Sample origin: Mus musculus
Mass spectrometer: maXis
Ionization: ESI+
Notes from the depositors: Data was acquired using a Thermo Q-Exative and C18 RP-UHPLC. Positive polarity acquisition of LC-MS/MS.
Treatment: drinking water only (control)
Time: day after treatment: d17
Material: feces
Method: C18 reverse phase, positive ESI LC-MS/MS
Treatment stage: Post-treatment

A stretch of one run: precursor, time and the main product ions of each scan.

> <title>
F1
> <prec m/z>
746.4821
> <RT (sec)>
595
#Peak m/z	height
117.088	2
133.084	1
395.235	1
425.250	1
432.254	2
504.321	1
512.315	1
697.449	2
698.117	3
746.484	100

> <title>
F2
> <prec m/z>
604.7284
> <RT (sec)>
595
#Peak m/z	height
117.088	2
331.203	2
375.227	1
380.237	1
389.243	2
409.258	1
431.271	1
505.324	1
563.358	2
604.728	100

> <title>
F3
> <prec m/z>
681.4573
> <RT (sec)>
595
#Peak m/z	height
389.245	56
432.259	50
447.283	68
490.304	43
505.324	76
563.365	59
677.763	85
678.099	83
678.433	100
679.449	50

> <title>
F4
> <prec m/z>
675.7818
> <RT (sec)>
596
#Peak m/z	height
115.075	60
117.089	85
374.217	87
389.241	100
403.238	60
432.259	91
447.283	94
461.279	82
490.298	63
653.424	95

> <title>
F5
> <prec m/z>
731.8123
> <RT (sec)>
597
#Peak m/z	height
366.218	1
410.249	1
435.249	1
468.795	1
490.304	1
504.315	1
682.776	2
683.111	2
683.446	2
731.814	100

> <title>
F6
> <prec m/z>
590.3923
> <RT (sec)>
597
#Peak m/z	height
175.132	2
313.195	2
351.221	2
389.244	4
447.289	4
505.325	3
506.337	2
563.371	3
587.869	2
590.392	100

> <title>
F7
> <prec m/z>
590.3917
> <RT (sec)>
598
#Peak m/z	height
313.196	1
331.200	2
389.242	2
438.280	2
447.287	2
496.326	1
505.327	3
563.372	2
564.371	2
590.391	100

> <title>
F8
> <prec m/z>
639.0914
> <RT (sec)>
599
#Peak m/z	height
108.084	3
117.089	3
313.193	2
389.246	3
405.238	2
438.283	2
463.281	2
503.309	2
505.324	3
639.089	100

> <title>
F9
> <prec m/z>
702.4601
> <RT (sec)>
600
#Peak m/z	height
108.085	2
133.083	2
175.132	1
477.295	2
482.306	1
653.420	2
653.763	2
654.094	4
654.425	2
702.459	100

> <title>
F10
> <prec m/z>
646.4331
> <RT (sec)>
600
#Peak m/z	height
117.089	69
347.194	75
380.238	84
389.242	87
405.238	100
447.283	76
463.283	67
467.303	67
504.322	84
505.324	76

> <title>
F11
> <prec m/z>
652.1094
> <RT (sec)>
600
#Peak m/z	height
359.219	64
380.242	58
389.242	83
405.239	61
417.257	58
446.280	61
447.283	100
467.299	57
563.364	58
621.408	77

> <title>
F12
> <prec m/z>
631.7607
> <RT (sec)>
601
#Peak m/z	height
380.241	83
389.243	94
395.244	91
409.259	94
419.254	68
424.263	100
438.281	85
447.288	87
453.287	94
505.324	69

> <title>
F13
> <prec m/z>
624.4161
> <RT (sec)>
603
#Peak m/z	height
108.086	2
117.090	2
389.245	3
409.262	3
419.256	3
447.286	4
477.987	2
539.999	4
622.020	36
624.414	100

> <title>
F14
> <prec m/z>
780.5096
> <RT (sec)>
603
#Peak m/z	height
173.095	2
377.202	2
534.826	2
702.462	2
731.483	4
731.812	3
732.145	4
732.492	2
769.478	2
780.510	100

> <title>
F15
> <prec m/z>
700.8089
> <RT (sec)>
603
#Peak m/z	height
117.090	58
175.132	72
389.244	70
447.284	75
505.329	60
563.370	67
653.420	53
653.762	60
697.450	86
697.785	100

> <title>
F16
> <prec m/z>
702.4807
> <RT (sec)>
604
#Peak m/z	height
117.093	1
374.234	1
377.217	1
432.275	1
447.300	1
461.296	1
505.340	1
621.422	1
679.471	1
702.481	100

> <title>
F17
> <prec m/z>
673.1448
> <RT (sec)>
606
#Peak m/z	height
117.095	2
175.137	2
186.131	1
389.263	1
417.274	1
447.309	2
505.352	2
621.438	1
671.456	2
673.144	100

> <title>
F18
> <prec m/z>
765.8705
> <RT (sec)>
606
#Peak m/z	height
115.080	2
133.090	2
393.229	2
563.393	2
687.823	2
711.469	2
716.834	2
717.502	3
739.508	1
765.870	100

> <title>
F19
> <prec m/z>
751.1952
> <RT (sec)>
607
#Peak m/z	height
99.085	2
133.091	1
361.230	1
497.334	1
579.387	1
702.161	6
702.493	4
702.829	4
703.163	2
751.195	100

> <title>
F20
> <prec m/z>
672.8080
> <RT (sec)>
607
#Peak m/z	height
175.138	1
389.261	1
446.294	1
447.305	2
505.350	1
621.442	1
624.446	1
624.777	1
637.437	1
672.808	100

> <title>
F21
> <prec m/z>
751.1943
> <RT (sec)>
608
#Peak m/z	height
425.273	2
461.306	1
475.313	1
482.322	1
673.137	1
702.158	2
702.489	2
702.827	1
703.491	1
751.194	100

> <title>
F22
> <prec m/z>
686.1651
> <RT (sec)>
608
#Peak m/z	height
389.264	72
410.267	59
447.303	61
468.312	61
563.394	59
621.437	64
682.470	64
682.806	68
683.144	100
683.475	68

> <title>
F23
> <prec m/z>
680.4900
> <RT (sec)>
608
#Peak m/z	height
381.247	97
389.261	89
391.241	66
410.266	86
439.290	98
439.792	89
447.305	100
468.315	89
497.336	97
658.135	61

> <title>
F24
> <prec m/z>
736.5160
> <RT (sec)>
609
#Peak m/z	height
115.078	1
133.090	1
347.211	1
482.322	1
687.480	2
687.817	3
688.149	3
688.483	2
688.819	1
736.516	100

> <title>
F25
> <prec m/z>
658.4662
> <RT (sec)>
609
#Peak m/z	height
117.093	1
389.261	2
395.259	1
447.309	2
453.306	1
563.392	2
593.406	1
621.438	1
651.445	1
658.464	100

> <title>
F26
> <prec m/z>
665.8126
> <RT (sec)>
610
#Peak m/z	height
117.094	75
388.253	79
389.261	87
405.259	83
417.271	75
424.283	84
446.298	100
447.306	79
467.323	77
504.340	91

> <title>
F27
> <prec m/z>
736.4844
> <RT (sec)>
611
#Peak m/z	height
115.074	1
117.090	1
490.306	1
548.345	1
563.365	1
621.410	1
687.783	2
688.123	2
697.438	1
736.485	100

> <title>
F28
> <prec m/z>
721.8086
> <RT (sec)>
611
#Peak m/z	height
133.086	2
361.214	2
402.248	2
419.254	2
504.318	1
672.772	2
673.111	4
673.445	4
673.782	2
721.809	100

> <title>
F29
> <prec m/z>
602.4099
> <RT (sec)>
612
#Peak m/z	height
117.088	58
331.206	60
351.219	58
380.240	69
389.245	77
409.261	85
438.279	76
447.284	100
467.301	47
505.328	73

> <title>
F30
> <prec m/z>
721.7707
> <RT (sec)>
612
#Peak m/z	height
133.077	1
389.227	1
405.219	1
433.247	1
438.248	1
563.332	1
672.740	2
673.075	1
673.409	2
721.771	100

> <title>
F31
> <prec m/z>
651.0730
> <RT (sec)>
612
#Peak m/z	height
175.120	67
366.202	88
380.220	68
395.223	73
409.239	80
424.241	100
424.744	73
453.261	65
482.280	94
511.299	74

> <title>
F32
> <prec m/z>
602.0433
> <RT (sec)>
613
#Peak m/z	height
117.084	65
313.177	56
331.184	62
351.199	60
380.217	64
389.224	100
409.238	64
438.257	66
447.263	88
505.302	53

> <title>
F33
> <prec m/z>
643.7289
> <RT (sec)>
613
#Peak m/z	height
108.080	3
115.066	3
157.113	3
175.123	3
389.225	3
433.247	2
505.300	3
563.339	2
621.382	3
643.724	100

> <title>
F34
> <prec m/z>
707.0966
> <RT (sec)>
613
#Peak m/z	height
366.205	2
395.223	2
419.236	2
453.263	2
658.073	3
658.396	4
658.733	6
659.064	3
687.755	2
707.095	100

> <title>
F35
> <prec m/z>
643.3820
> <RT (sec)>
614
#Peak m/z	height
117.081	2
175.116	2
186.107	1
313.173	1
447.253	2
505.294	2
563.331	2
607.350	1
621.360	2
643.381	100

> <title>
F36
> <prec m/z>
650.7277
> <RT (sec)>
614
#Peak m/z	height
313.170	66
366.197	64
389.216	81
395.216	82
409.233	100
419.227	74
424.237	87
447.254	77
453.756	74
482.269	67

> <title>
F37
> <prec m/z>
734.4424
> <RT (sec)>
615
#Peak m/z	height
389.218	35
447.254	51
454.243	33
454.746	34
483.266	40
730.751	71
731.087	88
731.422	100
731.753	44
732.093	44

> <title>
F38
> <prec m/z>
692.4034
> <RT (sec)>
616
#Peak m/z	height
99.070	1
117.080	2
233.152	1
380.208	2
505.286	2
643.379	2
643.706	4
644.042	3
644.376	2
692.402	100

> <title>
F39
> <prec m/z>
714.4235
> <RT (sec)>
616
#Peak m/z	height
151.070	58
377.181	79
432.229	71
461.244	60
548.298	61
658.380	77
658.712	58
692.065	94
692.404	100
692.739	61

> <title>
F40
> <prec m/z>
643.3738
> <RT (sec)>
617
#Peak m/z	height
375.198	1
389.212	1
402.218	1
431.237	1
433.236	1
447.249	1
607.339	1
621.361	2
641.863	1
643.374	100

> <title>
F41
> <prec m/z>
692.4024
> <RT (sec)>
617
#Peak m/z	height
115.063	1
117.081	1
175.115	1
233.151	1
388.206	1
389.209	1
438.248	2
643.709	2
644.049	2
692.403	100

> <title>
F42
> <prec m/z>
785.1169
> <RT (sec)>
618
#Peak m/z	height
614.330	3
692.400	3
692.726	3
707.092	3
721.745	3
736.097	3
736.421	7
736.755	4
737.089	3
785.117	100

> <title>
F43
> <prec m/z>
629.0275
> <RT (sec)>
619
#Peak m/z	height
117.078	1
380.203	1
389.207	3
438.243	1
447.247	2
505.279	2
563.317	3
621.353	1
627.350	1
629.027	100

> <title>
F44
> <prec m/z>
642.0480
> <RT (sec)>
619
#Peak m/z	height
371.201	65
375.193	56
389.210	77
409.220	78
431.232	61
433.232	59
447.246	100
489.269	52
505.282	55
563.314	67

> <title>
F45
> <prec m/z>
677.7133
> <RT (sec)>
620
#Peak m/z	height
117.077	2
175.111	2
424.221	2
447.240	2
467.259	1
563.310	2
629.018	1
629.356	2
675.110	2
677.713	100

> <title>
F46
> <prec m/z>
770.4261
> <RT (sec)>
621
#Peak m/z	height
157.103	2
313.166	2
447.233	3
563.306	3
621.337	2
677.367	2
721.400	2
721.735	2
737.419	2
770.426	100

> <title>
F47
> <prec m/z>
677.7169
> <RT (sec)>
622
#Peak m/z	height
373.196	1
380.201	1
389.207	2
395.203	1
419.212	1
438.239	1
447.244	1
505.277	1
675.359	1
677.717	100

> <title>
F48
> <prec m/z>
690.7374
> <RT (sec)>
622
#Peak m/z	height
117.079	100
388.200	70
438.240	90
447.240	88
504.268	63
505.278	81
563.314	72
621.351	86
643.372	59
679.382	81

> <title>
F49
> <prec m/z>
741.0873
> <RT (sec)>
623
#Peak m/z	height
405.198	1
419.214	2
505.282	1
692.053	2
692.391	2
692.729	5
693.065	1
693.399	1
737.419	1
741.087	100

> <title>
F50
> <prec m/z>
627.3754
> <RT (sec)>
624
#Peak m/z	height
331.174	64
351.183	64
389.209	93
409.221	89
438.237	91
447.245	89
467.258	66
505.279	99
563.315	65
621.355	100

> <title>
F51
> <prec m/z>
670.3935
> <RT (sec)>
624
#Peak m/z	height
117.079	85
361.181	67
389.210	74
395.206	80
409.225	86
424.226	75
438.239	68
447.244	100
453.245	75
482.261	70

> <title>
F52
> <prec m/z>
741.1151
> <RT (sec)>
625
#Peak m/z	height
389.221	1
432.241	1
461.259	1
505.299	1
577.337	1
692.085	1
692.417	2
692.759	1
693.091	1
741.116	100

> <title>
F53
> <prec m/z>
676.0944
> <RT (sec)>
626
#Peak m/z	height
389.226	93
395.223	93
419.233	90
424.243	71
447.264	83
453.261	80
477.270	71
505.298	73
628.718	100
629.050	84

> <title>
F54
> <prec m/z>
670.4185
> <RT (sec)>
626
#Peak m/z	height
361.196	78
395.223	94
409.239	100
424.240	93
438.259	89
438.761	85
453.264	88
482.281	88
511.798	83
667.378	87

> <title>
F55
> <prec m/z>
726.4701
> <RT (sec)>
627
#Peak m/z	height
410.245	1
419.248	1
447.280	1
449.260	1
453.284	1
677.435	1
677.774	1
678.108	2
678.437	1
726.470	100

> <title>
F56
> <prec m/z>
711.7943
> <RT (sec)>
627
#Peak m/z	height
475.290	2
662.758	6
663.089	8
663.431	6
663.762	2
664.101	3
692.108	2
692.447	2
693.121	2
711.794	100

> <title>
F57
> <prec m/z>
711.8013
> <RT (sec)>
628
#Peak m/z	height
389.239	2
409.252	1
505.323	2
662.771	2
663.100	4
663.441	6
663.778	2
664.100	2
678.685	2
711.801	100

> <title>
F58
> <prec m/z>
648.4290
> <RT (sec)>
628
#Peak m/z	height
175.131	2
389.240	2
438.279	2
447.282	2
467.300	2
496.321	3
505.323	2
563.367	2
629.082	2
648.429	100

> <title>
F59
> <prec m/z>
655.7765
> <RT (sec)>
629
#Peak m/z	height
117.089	52
313.189	57
380.236	57
389.243	65
409.258	62
433.264	79
447.284	100
467.796	51
489.308	51
525.336	63

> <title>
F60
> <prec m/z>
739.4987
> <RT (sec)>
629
#Peak m/z	height
377.211	32
447.283	35
461.279	42
490.305	41
519.319	43
697.125	38
735.805	47
736.143	46
736.480	100
737.482	45
